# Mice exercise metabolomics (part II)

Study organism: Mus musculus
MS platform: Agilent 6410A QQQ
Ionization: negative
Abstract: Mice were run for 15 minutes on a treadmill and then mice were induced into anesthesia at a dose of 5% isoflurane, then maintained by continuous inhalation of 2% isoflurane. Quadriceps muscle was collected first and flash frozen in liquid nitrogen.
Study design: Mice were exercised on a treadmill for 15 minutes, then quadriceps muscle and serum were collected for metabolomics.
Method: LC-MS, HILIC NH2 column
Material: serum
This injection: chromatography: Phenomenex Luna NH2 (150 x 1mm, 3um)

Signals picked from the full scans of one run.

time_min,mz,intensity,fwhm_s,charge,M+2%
19.43,164.840,7.6e2,32,-,-
19.43,442.869,6.8e2,9,-,-
19.45,503.279,1.8e3,149,-,-
19.45,214.916,1.7e3,10,-,-
19.45,198.958,9.7e2,15,-,-
19.45,290.909,9.1e2,15,-,-
19.48,301.015,8.3e2,9,-,-
19.51,194.911,1.9e3,37,-,-
19.53,248.976,2.1e3,22,-,-
19.53,260.921,9.5e2,14,-,-
19.53,219.847,9.2e2,10,-,-
19.53,294.997,9.1e2,25,-,-
19.55,197.046,2.2e3,6,-,-
19.55,272.885,1.4e3,15,-,-
19.55,221.845,8.6e2,20,-,-
19.55,442.872,7.5e2,31,-,-
19.56,474.844,9.5e2,55,-,-
19.58,257.822,1.8e3,27,-,-
19.58,249.040,1.4e3,5,-,-
19.58,259.924,1.2e3,5,-,-
19.58,155.952,9.4e2,22,-,-
19.58,174.062,7.8e2,11,-,-
19.58,270.937,6.8e2,8,-,-
19.58,235.188,6.8e2,11,-,-
19.60,196.908,1.5e3,21,-,-
19.60,174.959,1.4e3,21,-,-
19.61,136.942,2.2e3,11,-,-
19.61,257.826,1.7e3,39,-,-
19.61,143.111,1.2e3,27,-,-
19.61,294.890,1.0e3,10,-,-
19.63,257.927,1.4e3,22,-,-
19.63,378.991,9.6e2,17,-,-
19.63,488.283,8.4e2,15,-,-
19.63,331.920,8.3e2,12,-,-
19.63,352.857,6.8e2,5,-,-
19.65,214.918,1.9e3,21,-,-
19.65,366.892,1.8e3,22,-,-
19.65,325.020,1.0e3,30,-,-
19.65,505.274,7.1e2,19,-,-
19.65,518.851,7.1e2,29,-,-
19.68,268.903,1.2e3,19,-,-
19.68,352.863,7.7e2,5,-,-
19.70,297.826,1.6e3,20,-,-
19.70,134.899,1.1e3,17,-,-
19.70,474.840,8.6e2,7,-,-
19.70,372.978,8.5e2,14,-,-
19.70,209.069,7.3e2,28,-,-
19.70,276.935,7.2e2,8,-,-
19.71,196.907,1.5e3,21,-,-
19.71,489.278,1.4e3,30,-,-
19.71,289.911,9.9e2,13,-,-
19.71,370.872,8.7e2,26,-,-
19.73,335.906,1.6e3,19,-,-
19.75,191.021,2.0e3,9,-,-
19.76,162.842,1.8e3,22,-,-
19.76,274.882,1.2e3,20,-,-
19.76,208.074,7.3e2,13,-,-
19.78,332.917,1.3e3,26,-,-
19.78,198.958,9.1e2,10,-,-
19.78,199.173,7.2e2,11,-,-
19.80,255.827,1.8e3,30,-,-
19.80,219.850,1.3e3,23,-,-
19.80,332.921,1.2e3,12,-,-
19.81,337.901,1.5e3,50,-,-
19.81,176.046,1.3e3,8,-,-
19.81,477.266,1.1e3,33,-,-
19.81,134.897,1.1e3,4,-,-
19.81,212.933,6.9e2,4,-,-
19.83,259.923,1.0e3,10,-,-
19.85,338.900,1.0e3,20,-,-
19.85,116.966,7.7e2,67,-,-
19.86,444.247,7.3e2,28,-,-
19.88,297.829,1.3e3,15,-,-
19.88,325.025,7.7e2,8,-,-
19.90,268.909,8.7e2,4,-,-
19.90,518.857,7.1e2,8,-,-
19.90,395.871,7.0e2,97,-,-
19.91,461.275,1.1e3,87,-,-
19.93,311.912,1.6e3,21,-,-
19.93,176.048,1.1e3,6,-,-
19.93,442.874,9.1e2,6,-,-
19.93,171.145,8.9e2,12,-,-
19.93,285.103,8.5e2,10,-,-
19.93,235.184,6.9e2,5,-,-
19.95,209.939,2.1e3,32,-,-
19.95,155.950,8.2e2,6,-,-
19.96,199.809,1.5e3,32,-,-
19.96,489.283,1.5e3,26,-,-
19.96,313.911,1.1e3,26,-,-
19.96,293.896,1.0e3,8,-,-
19.98,290.912,9.4e2,18,-,-
19.98,370.872,7.9e2,14,-,-
20.00,260.924,9.7e2,12,-,-
20.00,378.993,8.5e2,5,-,-
20.01,193.059,8.8e2,17,-,-
20.03,194.913,1.5e3,4,-,-
20.03,433.298,1.3e3,148,-,-
20.03,350.868,7.3e2,14,-,-
20.03,705.993,7.3e2,32,-,-
20.05,311.915,1.4e3,14,-,-
20.05,313.913,1.2e3,14,-,-
20.05,338.902,1.2e3,25,-,-
20.05,143.114,9.8e2,16,-,-
20.05,397.869,7.4e2,31,-,-
20.05,344.009,6.9e2,6,-,-
20.06,299.823,1.2e3,23,-,-
20.06,372.974,1.1e3,46,-,-
20.06,477.266,1.0e3,67,-,-
20.06,285.098,1.0e3,9,-,-
20.06,365.892,9.6e2,47,-,-
20.06,208.079,9.2e2,9,-,-
20.06,276.938,7.7e2,12,-,-
20.08,314.908,1.7e3,51,-,-
20.08,221.848,7.3e2,19,-,-
20.10,195.814,2.0e3,52,-,-
20.10,157.127,1.6e3,25,-,-
20.10,255.825,1.5e3,15,-,-
20.10,219.847,1.2e3,15,-,-
20.10,268.905,1.2e3,14,-,-
20.10,378.997,9.0e2,9,-,-
20.10,171.142,8.9e2,31,-,-
20.11,256.243,7.7e2,13,-,-
20.13,209.936,1.8e3,5,-,-
20.13,164.837,7.5e2,14,-,-
20.15,257.929,1.5e3,18,-,-
20.15,378.991,7.0e2,27,-,-
20.16,297.826,1.8e3,23,-,-
20.16,196.908,1.3e3,11,-,-
20.16,274.885,1.0e3,32,-,-
20.18,174.959,1.9e3,32,-,-
20.20,59.017,1.1e3,11,-,-
20.20,440.871,1.0e3,8,-,-
20.20,115.080,1.0e3,20,-,-
20.20,221.845,8.2e2,20,-,-
20.21,173.963,1.5e3,16,-,-
20.21,193.058,6.9e2,7,-,-
20.23,191.023,2.0e3,25,-,-
20.23,211.934,9.2e2,21,-,-
20.25,248.976,1.9e3,45,-,-
20.25,337.903,1.6e3,48,-,-
20.25,257.821,1.5e3,13,-,-
20.25,311.909,1.2e3,7,-,-
20.25,256.238,7.1e2,8,-,-
20.25,505.277,7.0e2,21,-,-
20.26,289.913,1.3e3,94,-,-
20.26,143.110,1.0e3,27,-,-
20.26,209.068,7.7e2,11,-,-
20.26,350.863,7.3e2,73,-,-
20.28,442.872,7.8e2,24,-,-
20.30,208.073,7.4e2,24,-,-
20.31,335.906,1.6e3,28,-,-
20.31,160.843,1.6e3,6,-,-
20.31,198.957,1.1e3,15,-,-
20.31,830.100,1.1e3,8,1,-
20.33,162.841,1.8e3,62,-,-
20.33,249.040,1.4e3,43,-,-
20.33,372.971,1.1e3,8,-,-
20.35,332.921,1.2e3,30,-,-
20.35,488.288,7.0e2,16,-,-
20.35,444.243,6.8e2,67,-,-
20.36,311.915,1.5e3,5,-,-
20.36,197.045,1.1e3,6,-,-
20.38,261.064,1.0e3,8,-,-
20.38,397.866,8.5e2,18,-,-
20.38,398.867,7.5e2,10,-,-
20.38,256.241,7.3e2,14,-,-
20.38,141.021,6.9e2,4,-,-
20.41,199.811,9.7e2,5,-,-
20.41,293.895,9.5e2,33,-,-
20.43,160.844,1.7e3,8,-,-
20.43,134.896,9.6e2,20,-,-
20.43,211.935,7.9e2,9,-,-
20.45,259.924,1.3e3,52,-,-
20.45,219.847,1.1e3,6,-,-
20.45,285.098,7.4e2,11,-,-
20.46,191.022,1.6e3,33,-,-
20.46,311.909,1.4e3,8,-,-
20.46,221.843,8.4e2,8,-,-
20.46,208.078,7.0e2,14,-,-
20.48,194.908,1.5e3,8,-,-
20.50,440.876,1.6e3,37,1,-
20.50,294.889,7.4e2,8,-,-
20.50,370.866,7.3e2,8,-,-
20.51,257.926,1.5e3,9,-,-
20.51,442.866,9.5e2,16,-,-
20.55,290.910,9.8e2,24,-,-
20.56,260.927,9.2e2,7,-,-
20.58,335.903,1.7e3,21,-,-
20.58,157.128,1.4e3,6,-,-
20.58,219.851,1.1e3,6,-,-
20.58,209.071,7.7e2,20,-,-
20.60,285.106,1.1e3,22,-,-
20.60,211.937,9.3e2,11,-,-
20.60,235.183,7.8e2,43,-,-
20.60,705.992,7.8e2,44,-,-
20.60,518.850,7.2e2,19,-,-
20.61,155.952,1.2e3,7,-,-
20.63,338.898,1.7e3,33,-,-
20.63,395.873,8.6e2,13,-,-
20.63,442.871,8.0e2,22,-,-
